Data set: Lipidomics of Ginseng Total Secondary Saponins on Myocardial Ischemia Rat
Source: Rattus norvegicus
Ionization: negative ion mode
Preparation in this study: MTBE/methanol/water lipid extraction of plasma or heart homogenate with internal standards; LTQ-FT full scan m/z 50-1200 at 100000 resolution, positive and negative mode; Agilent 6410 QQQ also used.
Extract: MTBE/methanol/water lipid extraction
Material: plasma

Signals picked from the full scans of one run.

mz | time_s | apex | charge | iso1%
798.530 | 715 | 1.9e4 | 1 | 49
762.509 | 715 | 1.1e4 | 1 | 46
771.567 | 715 | 8.2e3 | 1 | 60
774.530 | 717 | 5.0e4 | 1 | 44
733.551 | 717 | 4.8e4 | 1 | 37
874.560 | 719 | 4.0e5 | 1 | 49
925.507 | 719 | 2.8e4 | 1 | 44
437.280 | 719 | 1.5e4 | 2 | 51
942.549 | 719 | 1.5e4 | 1 | 58
836.545 | 719 | 1.1e4 | 1 | 57
864.532 | 719 | 1.0e4 | 1 | 60
857.518 | 720 | 9.9e5 | 1 | 46
428.759 | 720 | 3.2e4 | 2 | 53
428.765 | 720 | 8.4e3 | - | -
901.507 | 721 | 1.1e4 | 1 | 38
833.519 | 722 | 3.4e5 | 1 | 44
800.545 | 722 | 1.3e5 | 1 | 46
824.546 | 722 | 5.9e4 | 1 | 51
416.759 | 722 | 1.3e4 | - | -
847.598 | 722 | 8.8e3 | 1 | 46
850.560 | 723 | 1.4e6 | 1 | 51
883.535 | 723 | 1.5e5 | 1 | 51
918.550 | 723 | 3.1e4 | 1 | 52
840.533 | 723 | 2.5e4 | 1 | 58
425.782 | 723 | 2.2e4 | - | -
867.552 | 723 | 1.6e4 | 1 | 41
763.562 | 723 | 1.3e4 | 1 | 41
425.286 | 723 | 1.2e4 | - | -
827.543 | 725 | 1.3e4 | - | -
826.560 | 726 | 1.3e6 | 1 | 46
859.535 | 726 | 9.5e4 | 1 | 49
894.549 | 726 | 4.5e4 | 1 | 47
413.280 | 726 | 3.9e4 | 2 | 58
812.546 | 726 | 3.3e4 | 1 | 56
816.533 | 726 | 2.2e4 | 1 | 57
766.540 | 726 | 1.6e4 | 1 | 48
843.551 | 726 | 1.2e4 | 1 | 45
413.286 | 726 | 1.2e4 | - | -
850.560 | 729 | 2.1e6 | 1 | 50
788.546 | 729 | 7.3e4 | 1 | 45
425.281 | 729 | 6.0e4 | 2 | 59
840.533 | 729 | 2.3e4 | 1 | 59
425.286 | 729 | 1.8e4 | 2 | 50
867.552 | 729 | 1.4e4 | - | -
871.535 | 730 | 3.9e4 | 1 | 46
747.566 | 731 | 1.9e6 | 1 | 40
687.545 | 731 | 5.1e4 | 1 | 40
764.556 | 731 | 1.8e4 | 1 | 39
737.537 | 731 | 1.7e4 | 1 | 50
815.554 | 732 | 3.3e4 | 1 | 43
635.454 | 732 | 2.3e4 | 1 | 37
750.529 | 732 | 2.0e4 | - | -
909.551 | 734 | 1.8e5 | 1 | 50
876.577 | 734 | 1.0e5 | 1 | 50
847.535 | 734 | 1.8e4 | 1 | 50
773.582 | 735 | 8.6e4 | 1 | 41
762.508 | 735 | 2.7e4 | 1 | 55
814.561 | 735 | 1.7e4 | - | -
902.593 | 735 | 1.3e4 | - | -
809.519 | 735 | 9.4e3 | - | -
776.545 | 736 | 5.4e4 | 1 | 44
854.582 | 736 | 2.1e4 | 1 | 25
826.560 | 737 | 2.4e6 | 1 | 45
413.280 | 737 | 7.1e4 | 2 | 58
894.548 | 737 | 4.3e4 | 1 | 55
766.540 | 737 | 3.3e4 | 1 | 34
816.532 | 737 | 2.2e4 | 1 | 49
413.285 | 737 | 2.0e4 | 2 | 30
843.550 | 737 | 1.9e4 | 1 | 49
835.535 | 738 | 3.8e4 | 1 | 33
749.583 | 738 | 1.7e4 | 1 | 46
911.567 | 739 | 3.0e4 | 1 | 76
885.550 | 740 | 3.8e6 | 1 | 51
442.775 | 740 | 1.1e5 | 2 | 61
442.781 | 740 | 3.4e4 | 2 | 50
804.546 | 741 | 9.2e3 | - | -
802.560 | 742 | 3.6e6 | 1 | 46
401.280 | 742 | 9.6e4 | 2 | 61
742.540 | 742 | 3.7e4 | 1 | 45
401.285 | 742 | 3.1e4 | 2 | 39
885.524 | 742 | 2.8e4 | - | -
792.533 | 742 | 1.7e4 | 1 | 45
861.550 | 743 | 3.2e5 | 1 | 48
430.775 | 743 | 1.1e4 | - | -
802.540 | 744 | 7.4e4 | - | -
810.529 | 744 | 1.0e4 | 1 | 45
852.577 | 745 | 1.5e5 | 1 | 53
819.552 | 745 | 1.9e4 | 1 | 41
738.509 | 745 | 1.5e4 | 1 | 54
862.598 | 745 | 1.0e4 | 1 | 71
828.576 | 746 | 1.3e6 | 1 | 46
414.288 | 746 | 4.5e4 | 2 | 50
870.548 | 746 | 2.6e4 | 1 | 65
818.548 | 746 | 1.6e4 | - | -
764.546 | 746 | 1.4e4 | 1 | 46
768.555 | 746 | 1.2e4 | 1 | 42
414.293 | 746 | 1.1e4 | 2 | 29
746.514 | 747 | 3.3e4 | 1 | 49
896.564 | 747 | 2.5e4 | 1 | 38
840.576 | 748 | 1.4e5 | 1 | 49
810.566 | 748 | 1.0e5 | 1 | 47
714.509 | 748 | 5.0e4 | 1 | 44
911.567 | 748 | 3.1e4 | 1 | 68
790.562 | 748 | 2.4e4 | 1 | 38
772.529 | 748 | 1.7e4 | 1 | 54
887.567 | 749 | 2.2e5 | 1 | 52
851.629 | 749 | 2.9e4 | 1 | 64
812.582 | 750 | 1.6e5 | 1 | 48
868.563 | 750 | 2.7e4 | 1 | 49
878.591 | 751 | 1.8e6 | 1 | 48
439.296 | 751 | 5.9e4 | 2 | 61
946.580 | 751 | 3.9e4 | 1 | 56
740.524 | 751 | 1.9e4 | 1 | 45
836.583 | 751 | 1.7e4 | 1 | 53
439.302 | 751 | 1.6e4 | 2 | 47
899.566 | 751 | 1.1e4 | 1 | 56
816.576 | 752 | 1.9e5 | 1 | 49
895.582 | 752 | 1.7e4 | 1 | 50
904.607 | 752 | 1.3e4 | 1 | 61
838.597 | 753 | 1.5e5 | 1 | 54
788.582 | 753 | 4.7e4 | 1 | 44
713.475 | 753 | 3.8e4 | 1 | 39
786.566 | 753 | 1.6e4 | 1 | 55
722.514 | 754 | 6.2e4 | 1 | 44
913.582 | 754 | 4.4e4 | 1 | 55
864.613 | 754 | 1.2e4 | 1 | 50
866.593 | 754 | 1.1e4 | 1 | 54
778.560 | 755 | 7.2e5 | 1 | 43
775.597 | 755 | 3.5e5 | 1 | 42
846.547 | 755 | 3.0e4 | - | -
790.540 | 755 | 2.8e4 | 1 | 41
842.593 | 755 | 2.0e4 | 1 | 42
814.598 | 755 | 1.5e4 | - | -
768.532 | 755 | 1.4e4 | - | -
843.583 | 755 | 1.3e4 | - | -
718.541 | 755 | 1.1e4 | - | -
804.576 | 756 | 8.2e5 | 1 | 43
880.609 | 756 | 1.2e5 | 1 | 60
402.288 | 756 | 3.2e4 | 2 | 42
748.530 | 756 | 2.2e4 | 1 | 53
872.565 | 756 | 2.1e4 | 1 | 53
801.613 | 756 | 1.6e4 | 1 | 37
794.548 | 756 | 1.6e4 | 1 | 67
837.550 | 756 | 8.6e3 | - | -
922.580 | 757 | 4.1e4 | 1 | 59
827.629 | 757 | 1.6e4 | 1 | 64
854.591 | 758 | 4.4e6 | 1 | 50
427.296 | 758 | 1.3e5 | 2 | 56
844.563 | 758 | 4.9e4 | 1 | 49
427.301 | 758 | 3.7e4 | 2 | 50
804.556 | 758 | 3.6e4 | 1 | 47
871.582 | 758 | 2.1e4 | 1 | 57
855.653 | 758 | 1.2e4 | - | -
744.556 | 758 | 1.1e4 | - | -
804.535 | 758 | 9.9e3 | - | -
794.571 | 759 | 2.0e4 | 1 | 51
830.591 | 762 | 3.8e6 | 1 | 47
415.296 | 762 | 1.1e5 | 2 | 53
863.566 | 762 | 1.2e4 | 1 | 59
831.620 | 762 | 9.8e3 | - | -
830.387 | 762 | 8.3e3 | 3 | 130
415.301 | 763 | 3.3e4 | 2 | 46
770.571 | 763 | 3.3e4 | 1 | 41
766.540 | 764 | 8.8e4 | 1 | 39
831.575 | 764 | 3.0e4 | 1 | 42
830.404 | 764 | 8.3e3 | 3 | 106
880.608 | 765 | 1.4e5 | 1 | 55
898.580 | 765 | 6.9e4 | 1 | 60
820.563 | 765 | 4.7e4 | 1 | 52
853.644 | 765 | 2.8e4 | - | -
847.582 | 765 | 2.3e4 | 1 | 58
831.635 | 765 | 1.3e4 | - | -
831.650 | 765 | 1.1e4 | - | -
831.659 | 765 | 9.8e3 | 1 | 36
831.667 | 765 | 9.1e3 | 1 | 38
716.524 | 765 | 8.6e3 | - | -
830.778 | 765 | 8.2e3 | - | -
792.576 | 766 | 2.0e4 | 1 | 45
856.607 | 767 | 6.3e5 | 1 | 49
774.545 | 767 | 5.2e4 | 1 | 52
428.304 | 767 | 2.8e4 | 2 | 41
742.540 | 768 | 1.4e5 | 1 | 42
868.608 | 768 | 1.0e5 | 1 | 46
764.582 | 768 | 8.7e4 | 1 | 46
762.566 | 768 | 2.9e4 | 1 | 40
789.613 | 768 | 1.4e4 | 1 | 30
838.597 | 769 | 6.1e4 | 1 | 51
818.592 | 769 | 4.7e4 | 1 | 43
924.596 | 769 | 1.9e4 | 1 | 59
790.597 | 770 | 2.0e5 | 1 | 47
866.629 | 770 | 2.2e4 | 1 | 53
788.582 | 770 | 2.0e4 | 1 | 52
846.579 | 770 | 1.6e4 | - | -
906.624 | 770 | 1.2e4 | - | -
844.607 | 771 | 3.5e5 | 1 | 47
882.623 | 771 | 2.8e5 | 1 | 52
840.613 | 771 | 1.5e5 | 1 | 54
841.645 | 771 | 2.1e4 | 1 | 52
912.596 | 771 | 1.5e4 | 1 | 50
873.598 | 771 | 1.2e4 | - | -
422.304 | 771 | 1.1e4 | - | -
441.312 | 771 | 9.5e3 | - | -
858.585 | 771 | 9.3e3 | 1 | 37
802.561 | 772 | 5.6e4 | - | -
768.556 | 772 | 1.4e4 | 1 | 47
892.645 | 772 | 1.3e4 | 1 | 40
814.598 | 772 | 1.2e4 | 1 | 51
850.561 | 772 | 1.1e4 | - | -
950.612 | 772 | 1.1e4 | 1 | 62
834.579 | 772 | 1.0e4 | 1 | 49
872.596 | 772 | 8.8e3 | - | -
776.561 | 773 | 5.2e4 | 1 | 49
816.613 | 773 | 3.6e4 | 1 | 54
828.578 | 773 | 8.6e3 | 1 | 48
750.545 | 774 | 1.7e5 | 1 | 45
778.577 | 774 | 1.9e4 | 1 | 57
818.532 | 774 | 1.2e4 | 1 | 39
886.554 | 774 | 8.3e3 | - | -
806.591 | 775 | 9.0e5 | 1 | 45
874.580 | 775 | 5.6e4 | 1 | 47
403.296 | 775 | 2.8e4 | 2 | 43
796.564 | 775 | 2.0e4 | 1 | 39
746.572 | 775 | 1.1e4 | 1 | 70
870.624 | 775 | 1.1e4 | 1 | 53
823.582 | 776 | 2.7e4 | 1 | 29
700.530 | 776 | 1.5e4 | 1 | 46
803.629 | 777 | 1.3e5 | 1 | 52
900.595 | 777 | 4.8e4 | 1 | 59
822.579 | 777 | 3.0e4 | - | -
849.598 | 777 | 1.9e4 | 1 | 49
908.640 | 777 | 1.6e4 | 1 | 62
871.616 | 777 | 1.3e4 | 1 | 52
416.309 | 777 | 1.2e4 | 2 | 43
832.607 | 778 | 1.5e6 | 1 | 49
829.644 | 778 | 3.6e5 | 1 | 47
416.304 | 778 | 5.4e4 | 2 | 44
833.589 | 778 | 2.3e4 | 1 | 24
752.562 | 778 | 2.1e4 | - | -
877.216 | 778 | 1.7e4 | 1 | 86
772.587 | 778 | 1.3e4 | 1 | 39
824.575 | 778 | 8.7e3 | 1 | 50
726.545 | 779 | 4.6e4 | 1 | 34
414.822 | 779 | 1.1e4 | - | -
855.659 | 780 | 1.8e6 | 1 | 49
923.648 | 780 | 6.4e4 | 1 | 52
427.830 | 780 | 5.5e4 | 2 | 56
845.631 | 780 | 4.6e4 | 1 | 81
728.561 | 780 | 2.1e4 | 1 | 36
795.639 | 780 | 1.7e4 | 1 | 52
427.835 | 780 | 1.4e4 | 2 | 40
892.644 | 780 | 9.1e3 | 1 | 61
858.623 | 781 | 2.3e5 | 1 | 51
872.650 | 781 | 2.6e4 | 1 | 54
926.611 | 781 | 1.1e4 | - | -
856.595 | 781 | 8.1e3 | - | -
884.640 | 782 | 3.8e4 | 1 | 49
897.631 | 782 | 2.2e4 | 1 | 50
718.540 | 782 | 1.5e4 | - | -
819.616 | 782 | 1.0e4 | - | -
753.565 | 782 | 9.3e3 | - | -
913.620 | 783 | 8.8e3 | - | -
744.556 | 784 | 3.6e4 | 1 | 44
820.607 | 784 | 2.4e4 | 1 | 51
910.656 | 784 | 2.3e4 | 1 | 51
852.657 | 784 | 1.8e4 | 1 | 54
826.642 | 784 | 8.5e3 | - | -
898.580 | 784 | 8.3e3 | - | -
853.577 | 785 | 2.5e4 | - | -
803.564 | 785 | 2.4e4 | - | -
831.663 | 785 | 1.2e4 | - | -
826.559 | 786 | 6.9e4 | 1 | 46
875.687 | 786 | 4.5e4 | 1 | 60
846.623 | 786 | 3.0e4 | 1 | 66
804.592 | 786 | 2.8e4 | 1 | 54
866.629 | 786 | 1.8e4 | 1 | 53
885.550 | 786 | 1.6e4 | 1 | 59
817.644 | 787 | 6.4e4 | 1 | 48
792.613 | 787 | 1.9e4 | 1 | 40
868.644 | 788 | 7.9e4 | 1 | 52
894.660 | 788 | 2.5e4 | 1 | 57
818.629 | 788 | 1.4e4 | 1 | 44
888.679 | 788 | 1.1e4 | 1 | 51
885.631 | 788 | 9.6e3 | 1 | 50
862.662 | 788 | 9.6e3 | 1 | 61
911.648 | 789 | 4.8e4 | 1 | 54
869.676 | 789 | 2.9e4 | 1 | 52
920.676 | 789 | 2.5e4 | 1 | 64
833.631 | 789 | 2.5e4 | 1 | 52
860.651 | 789 | 2.4e4 | 1 | 43
872.639 | 789 | 1.6e4 | 1 | 52
600.390 | 789 | 1.3e4 | 1 | 41
843.659 | 790 | 4.4e5 | 1 | 48
421.830 | 790 | 1.7e4 | 2 | 43
741.497 | 790 | 1.4e4 | 1 | 19
716.475 | 790 | 1.2e4 | - | -
901.619 | 790 | 1.0e4 | 1 | 54
872.684 | 791 | 3.6e4 | 1 | 50
834.623 | 793 | 2.4e5 | 1 | 48
778.576 | 793 | 8.7e4 | 1 | 48
902.611 | 793 | 2.4e4 | 1 | 54
806.608 | 793 | 1.8e4 | 1 | 50
824.595 | 793 | 1.3e4 | - | -
846.563 | 793 | 1.2e4 | - | -
851.614 | 793 | 1.1e4 | - | -
860.639 | 794 | 6.5e4 | 1 | 50
936.671 | 794 | 2.5e4 | 1 | 45
780.592 | 795 | 4.9e4 | 1 | 49
910.655 | 795 | 2.1e4 | 1 | 40
728.561 | 795 | 1.8e4 | 1 | 59
925.663 | 796 | 1.2e5 | 1 | 52
847.647 | 796 | 8.1e4 | - | -
857.643 | 796 | 2.3e4 | 1 | 59
941.637 | 796 | 1.4e4 | 1 | 55
849.658 | 796 | 1.3e4 | - | -
896.688 | 796 | 1.2e4 | 1 | 58
874.666 | 797 | 5.3e4 | 1 | 46
797.655 | 797 | 3.8e4 | 1 | 63
428.843 | 797 | 3.2e4 | 2 | 43
849.642 | 797 | 2.5e4 | 1 | 58
858.601 | 797 | 1.2e4 | 1 | 31
730.576 | 797 | 8.4e3 | - | -
857.675 | 798 | 3.8e6 | 1 | 49
831.660 | 798 | 6.9e5 | 1 | 48
428.838 | 798 | 1.1e5 | 2 | 62
858.630 | 798 | 2.7e4 | 1 | 33
754.577 | 798 | 1.9e4 | 1 | 39
771.639 | 798 | 1.3e4 | 1 | 58
858.717 | 798 | 1.2e4 | - | -
848.650 | 799 | 5.3e4 | - | -
899.647 | 799 | 4.8e4 | 1 | 52
886.655 | 799 | 3.7e4 | 1 | 51
912.671 | 799 | 2.3e4 | 1 | 41
415.830 | 799 | 2.1e4 | 2 | 40
756.592 | 800 | 2.3e4 | 1 | 46
821.632 | 800 | 1.6e4 | 1 | 43
883.692 | 801 | 2.5e4 | 1 | 48
854.673 | 802 | 7.3e4 | 1 | 56
951.235 | 802 | 3.3e4 | 1 | 84
915.635 | 802 | 1.4e4 | 1 | 78
782.652 | 802 | 1.3e4 | 1 | 40
808.667 | 802 | 1.2e4 | 1 | 37
993.651 | 802 | 9.0e3 | 1 | 62
828.658 | 803 | 4.9e4 | 1 | 52
690.605 | 803 | 2.7e4 | 1 | 46
844.644 | 803 | 8.9e3 | - | -
818.629 | 803 | 8.5e3 | 1 | 59
664.589 | 803 | 8.3e3 | - | -
859.694 | 805 | 6.2e4 | 1 | 71
806.607 | 805 | 2.8e4 | 1 | 54
833.678 | 805 | 1.8e4 | 1 | 57
924.670 | 805 | 1.0e4 | - | -
854.577 | 805 | 9.3e3 | - | -
922.692 | 806 | 1.0e4 | 1 | 79
808.623 | 807 | 2.5e4 | 1 | 59
896.675 | 807 | 1.6e4 | 1 | 55
877.702 | 807 | 1.6e4 | 1 | 44
939.678 | 807 | 1.1e4 | 1 | 56
845.675 | 808 | 1.7e6 | 1 | 48
871.691 | 808 | 1.4e5 | 1 | 54
835.647 | 808 | 6.0e4 | 1 | 49
422.838 | 808 | 4.9e4 | 2 | 63
900.670 | 808 | 2.6e4 | 1 | 57
785.655 | 808 | 2.5e4 | 1 | 46
422.843 | 808 | 1.5e4 | 2 | 44
890.694 | 808 | 1.4e4 | 1 | 70
913.663 | 809 | 1.2e5 | 1 | 54
862.666 | 809 | 4.8e4 | 1 | 54
903.634 | 809 | 1.9e4 | 1 | 55
710.631 | 809 | 1.7e4 | 1 | 46
929.637 | 809 | 1.4e4 | 1 | 53
981.652 | 809 | 1.2e4 | 1 | 56
684.615 | 810 | 1.5e4 | - | -
930.656 | 810 | 9.9e3 | 1 | 37
874.699 | 811 | 5.9e4 | 1 | 55
715.471 | 811 | 3.7e4 | - | -
796.668 | 812 | 1.3e4 | 1 | 56
964.703 | 812 | 9.4e3 | 1 | 63
910.661 | 812 | 8.1e3 | - | -
828.694 | 812 | 8.0e3 | 1 | 51
842.673 | 813 | 6.5e4 | 1 | 56
827.563 | 813 | 2.7e4 | - | -
938.687 | 813 | 2.6e4 | 1 | 55
832.645 | 813 | 1.3e4 | 1 | 52
678.604 | 813 | 1.1e4 | 1 | 49
756.592 | 814 | 1.6e4 | 1 | 41
888.670 | 814 | 1.2e4 | 1 | 55
847.695 | 815 | 1.2e4 | - | -
758.608 | 816 | 1.2e4 | 1 | 54
885.707 | 818 | 7.8e4 | 1 | 46
914.686 | 818 | 3.3e4 | 1 | 55
917.651 | 818 | 2.1e4 | - | -
927.679 | 819 | 1.7e5 | 1 | 51
876.682 | 819 | 5.8e4 | 1 | 52
724.507 | 819 | 1.8e4 | - | -
898.703 | 819 | 1.7e4 | 1 | 52
677.498 | 819 | 8.9e3 | 1 | 32
859.690 | 820 | 3.0e6 | 1 | 48
429.845 | 820 | 9.1e4 | 2 | 59
698.631 | 820 | 3.6e4 | 1 | 43
799.670 | 820 | 3.5e4 | 1 | 53
